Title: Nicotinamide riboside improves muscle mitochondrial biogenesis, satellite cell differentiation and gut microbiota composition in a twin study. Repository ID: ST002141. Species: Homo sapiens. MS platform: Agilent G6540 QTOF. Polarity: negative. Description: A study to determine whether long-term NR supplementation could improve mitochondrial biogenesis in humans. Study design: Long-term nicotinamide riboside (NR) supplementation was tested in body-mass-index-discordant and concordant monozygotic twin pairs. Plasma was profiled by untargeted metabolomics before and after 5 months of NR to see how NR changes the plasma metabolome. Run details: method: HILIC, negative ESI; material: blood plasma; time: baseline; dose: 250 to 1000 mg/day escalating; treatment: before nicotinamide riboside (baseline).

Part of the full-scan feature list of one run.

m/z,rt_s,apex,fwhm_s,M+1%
460.995,667,1.2e3,15,-
766.999,667,1.2e3,21,-
312.992,667,1.2e3,47,-
729.003,667,1.1e3,17,-
725.005,667,1.1e3,22,-
787.007,667,1.0e3,20,-
935.001,667,8.7e2,9,-
594.996,668,1.3e3,26,-
474.999,668,1.3e3,21,-
602.997,668,1.3e3,42,-
753.005,668,1.3e3,23,-
560.999,668,1.2e3,29,-
601.000,668,1.2e3,13,-
510.997,668,1.2e3,8,-
316.992,668,1.2e3,15,-
754.996,668,1.1e3,8,-
478.993,668,1.1e3,8,-
604.995,668,1.0e3,4,-
242.989,668,9.5e2,35,-
748.995,668,9.3e2,4,-
903.011,668,8.5e2,18,-
651.006,669,1.1e3,4,-
779.000,669,1.1e3,34,-
616.993,669,1.1e3,6,-
801.005,669,1.0e3,29,-
438.997,669,1.3e3,11,-
665.003,669,1.2e3,20,-
278.992,669,1.0e3,19,-
863.008,669,9.7e2,23,-
364.995,669,9.6e2,9,-
306.997,670,1.3e3,13,-
532.998,670,1.2e3,12,-
320.997,670,1.2e3,14,-
833.006,670,1.1e3,26,-
646.999,670,1.1e3,17,-
624.996,670,1.1e3,13,-
776.997,670,1.0e3,14,-
724.995,670,9.3e2,10,-
590.997,670,1.3e3,29,-
655.001,670,1.2e3,13,-
